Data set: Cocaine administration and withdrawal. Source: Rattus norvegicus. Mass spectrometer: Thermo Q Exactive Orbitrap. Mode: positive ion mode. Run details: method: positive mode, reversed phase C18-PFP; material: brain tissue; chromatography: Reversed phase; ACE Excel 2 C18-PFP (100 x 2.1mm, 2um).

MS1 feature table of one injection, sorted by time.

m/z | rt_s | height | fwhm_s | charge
732.9 | 169 | 3.2e4 | 2 | -
701.7 | 169 | 3.2e4 | 3 | -
440.3 | 169 | 3.1e4 | 2 | -
734.0 | 169 | 2.9e4 | 4 | -
762.1 | 169 | 2.6e4 | 5 | -
454.3 | 169 | 8.2e4 | 3 | 1
694.3 | 169 | 4.8e4 | 3 | -
982.9 | 169 | 3.8e4 | 6 | -
521.2 | 169 | 3.6e4 | 6 | -
897.0 | 169 | 3.4e4 | 3 | -
276.2 | 169 | 3.1e4 | 2 | 1
738.4 | 169 | 2.7e4 | 5 | -
989.9 | 169 | 2.7e4 | 4 | -
606.9 | 169 | 2.7e4 | 3 | -
569.1 | 169 | 2.7e4 | 4 | -
532.7 | 169 | 1.1e5 | 3 | -
339.2 | 169 | 8.9e4 | 2 | -
682.4 | 169 | 7.4e4 | 2 | -
605.3 | 169 | 7.3e4 | 5 | -
852.7 | 169 | 6.2e4 | 2 | -
880.7 | 169 | 4.1e4 | 2 | -
271.2 | 169 | 3.9e4 | 3 | -
333.1 | 169 | 3.4e4 | 2 | -
835.4 | 169 | 3.2e4 | 4 | -
595.8 | 169 | 2.7e4 | 2 | -
532.5 | 170 | 7.5e4 | 4 | -
267.1 | 170 | 4.5e4 | 3 | -
919.3 | 170 | 3.1e4 | 2 | -
555.3 | 170 | 3.0e4 | 4 | -
791.7 | 170 | 2.7e4 | 4 | -
508.2 | 170 | 1.1e5 | 4 | -
399.2 | 170 | 7.7e4 | 2 | 1
867.7 | 170 | 5.8e4 | 2 | -
709.9 | 170 | 5.4e4 | 3 | -
774.9 | 170 | 4.8e4 | 1 | -
890.8 | 170 | 4.2e4 | 4 | -
396.4 | 170 | 3.7e4 | 2 | -
735.2 | 170 | 2.6e4 | 4 | -
752.1 | 171 | 1.0e5 | 2 | -
594.6 | 171 | 9.2e4 | 4 | -
717.6 | 171 | 8.4e4 | 2 | -
846.7 | 171 | 4.9e4 | 5 | -
476.0 | 171 | 4.5e4 | 3 | -
901.1 | 171 | 3.3e4 | 4 | 1
131.2 | 171 | 3.3e4 | 24 | -
829.8 | 171 | 3.1e4 | 3 | -
777.7 | 171 | 2.8e4 | 4 | -
594.1 | 171 | 8.1e4 | 3 | -
595.2 | 171 | 7.9e4 | 2 | -
868.1 | 171 | 7.5e4 | 5 | 1
860.6 | 171 | 7.0e4 | 5 | -
636.6 | 171 | 5.7e4 | 5 | -
495.0 | 171 | 4.3e4 | 4 | -
630.7 | 171 | 3.8e4 | 3 | -
692.1 | 171 | 3.5e4 | 6 | -
357.1 | 171 | 2.9e4 | 2 | -
647.0 | 171 | 2.9e4 | 2 | -
632.7 | 171 | 2.7e4 | 4 | -
278.1 | 171 | 2.7e4 | 3 | -
251.2 | 171 | 2.7e4 | 4 | -
95.4 | 171 | 1.0e5 | 7 | -
547.0 | 171 | 9.1e4 | 3 | -
789.0 | 171 | 8.4e4 | 6 | -
861.2 | 171 | 7.9e4 | 2 | -
681.5 | 171 | 2.6e4 | 4 | -
445.1 | 172 | 7.3e4 | 2 | 1
456.7 | 172 | 6.2e4 | 2 | -
314.2 | 172 | 5.7e4 | 2 | -
500.5 | 172 | 5.7e4 | 4 | -
665.3 | 172 | 4.8e4 | 4 | -
889.9 | 172 | 4.6e4 | 3 | -
809.7 | 172 | 4.0e4 | 2 | -
678.1 | 172 | 3.5e4 | 4 | -
601.3 | 172 | 3.1e4 | 2 | -
628.5 | 172 | 3.0e4 | 3 | -
718.4 | 172 | 2.6e4 | 3 | -
696.6 | 172 | 2.6e4 | 4 | -
984.0 | 172 | 2.6e4 | 6 | -
645.6 | 172 | 9.6e4 | 3 | 1
529.1 | 172 | 9.3e4 | 3 | -
670.3 | 172 | 8.1e4 | 2 | 1
627.9 | 172 | 7.7e4 | 3 | 1
811.8 | 172 | 7.4e4 | 1 | -
760.2 | 172 | 6.9e4 | 3 | -
592.0 | 172 | 6.8e4 | 3 | -
807.2 | 172 | 5.9e4 | 8 | -
205.1 | 172 | 4.7e4 | 9 | -
820.0 | 172 | 3.9e4 | 2 | -
737.5 | 172 | 3.7e4 | 6 | -
608.2 | 172 | 3.4e4 | 2 | -
554.8 | 172 | 3.4e4 | 4 | 1
720.5 | 172 | 3.4e4 | 4 | -
721.4 | 172 | 3.1e4 | 2 | -
537.8 | 172 | 2.9e4 | 2 | -
781.9 | 172 | 2.8e4 | 3 | -
914.2 | 172 | 2.7e4 | 3 | -
764.5 | 172 | 2.7e4 | 4 | -
702.7 | 172 | 2.6e4 | 3 | 1
557.1 | 172 | 2.6e4 | 4 | -
669.6 | 173 | 1.1e5 | 3 | 1
842.2 | 173 | 6.6e4 | 4 | -
615.2 | 173 | 5.0e4 | 3 | -
495.2 | 173 | 3.8e4 | 3 | -
657.6 | 173 | 3.6e4 | 4 | -
849.6 | 173 | 3.2e4 | 3 | -
685.5 | 173 | 3.1e4 | 5 | -
898.1 | 173 | 2.8e4 | 6 | -
804.3 | 173 | 2.7e4 | 5 | -
768.6 | 173 | 9.3e4 | 2 | -
617.1 | 173 | 9.2e4 | 3 | 1
679.7 | 173 | 8.2e4 | 3 | -
468.5 | 173 | 7.4e4 | 3 | -
613.3 | 173 | 5.3e4 | 2 | -
677.1 | 173 | 3.8e4 | 5 | -
373.1 | 173 | 3.8e4 | 4 | -
827.9 | 173 | 3.5e4 | 6 | -
976.9 | 173 | 3.4e4 | 6 | -
903.5 | 173 | 2.9e4 | 2 | -
418.3 | 173 | 2.6e4 | 6 | -
807.5 | 173 | 7.3e4 | 4 | -
825.2 | 173 | 3.9e4 | 6 | -
411.8 | 173 | 3.9e4 | 2 | -
743.5 | 173 | 3.3e4 | 4 | -
867.4 | 173 | 3.2e4 | 4 | -
631.4 | 173 | 3.1e4 | 4 | -
774.7 | 173 | 2.7e4 | 4 | -
937.0 | 173 | 2.6e4 | 4 | -
490.7 | 174 | 9.4e4 | 2 | 1
820.6 | 174 | 9.1e4 | 3 | 1
946.0 | 174 | 6.4e4 | 3 | -
646.1 | 174 | 6.1e4 | 4 | -
859.2 | 174 | 5.4e4 | 2 | -
894.8 | 174 | 4.4e4 | 2 | -
958.5 | 174 | 4.1e4 | 2 | -
881.5 | 174 | 3.5e4 | 4 | 1
912.5 | 174 | 3.2e4 | 6 | -
712.3 | 174 | 3.0e4 | 3 | -
277.4 | 174 | 3.0e4 | 2 | -
305.9 | 174 | 2.8e4 | 3 | -
568.0 | 174 | 2.8e4 | 5 | -
899.5 | 174 | 2.7e4 | 3 | -
529.9 | 174 | 2.7e4 | 4 | -
441.9 | 174 | 7.9e4 | 2 | -
892.1 | 174 | 7.6e4 | 4 | 1
900.5 | 174 | 7.4e4 | 2 | -
933.4 | 174 | 6.9e4 | 3 | 1
438.9 | 174 | 6.6e4 | 2 | -
662.3 | 174 | 5.8e4 | 5 | -
487.9 | 174 | 5.6e4 | 2 | -
413.8 | 174 | 5.3e4 | 2 | -
942.3 | 174 | 5.1e4 | 3 | -
688.8 | 174 | 5.0e4 | 4 | -
970.8 | 174 | 5.0e4 | 5 | -
953.5 | 174 | 4.8e4 | 2 | 1
926.5 | 174 | 4.0e4 | 2 | -
999.6 | 174 | 3.9e4 | 3 | -
727.1 | 174 | 3.8e4 | 4 | -
938.8 | 174 | 3.8e4 | 3 | -
750.4 | 174 | 3.8e4 | 5 | -
486.0 | 174 | 3.6e4 | 4 | -
778.2 | 174 | 3.2e4 | 4 | -
903.0 | 174 | 3.1e4 | 4 | -
440.9 | 175 | 1.1e5 | 2 | -
439.9 | 175 | 1.1e5 | 3 | -
821.2 | 175 | 8.8e4 | 4 | -
755.5 | 175 | 8.5e4 | 5 | 1
656.7 | 175 | 7.6e4 | 3 | 1
936.3 | 175 | 7.0e4 | 4 | 1
919.7 | 175 | 6.6e4 | 2 | 1
614.9 | 175 | 6.3e4 | 4 | -
540.8 | 175 | 5.0e4 | 4 | -
727.4 | 175 | 4.5e4 | 3 | -
986.8 | 175 | 4.4e4 | 3 | 1
853.1 | 175 | 4.1e4 | 5 | 1
868.6 | 175 | 4.0e4 | 8 | -
896.9 | 175 | 3.8e4 | 7 | -
841.7 | 175 | 3.6e4 | 6 | -
783.9 | 175 | 3.5e4 | 4 | -
836.3 | 175 | 3.0e4 | 6 | -
925.8 | 175 | 2.9e4 | 3 | -
905.6 | 175 | 2.6e4 | 3 | -
876.9 | 175 | 1.2e5 | 3 | -
863.1 | 175 | 9.7e4 | 3 | 1
198.2 | 175 | 9.4e4 | 4 | -
865.5 | 175 | 8.2e4 | 2 | -
682.4 | 175 | 7.2e4 | 2 | -
687.2 | 175 | 7.0e4 | 4 | 1
213.0 | 175 | 6.5e4 | 4 | -
813.9 | 175 | 6.1e4 | 4 | -
210.0 | 175 | 6.0e4 | 11 | -
983.4 | 175 | 5.5e4 | 4 | -
716.0 | 175 | 5.3e4 | 3 | 1
690.5 | 175 | 5.1e4 | 4 | -
639.4 | 175 | 5.0e4 | 2 | -
885.7 | 175 | 4.9e4 | 4 | -
985.0 | 175 | 4.5e4 | 3 | -
832.3 | 175 | 4.4e4 | 6 | -
691.6 | 175 | 4.0e4 | 2 | -
848.7 | 175 | 3.8e4 | 7 | -
974.6 | 175 | 3.8e4 | 5 | -
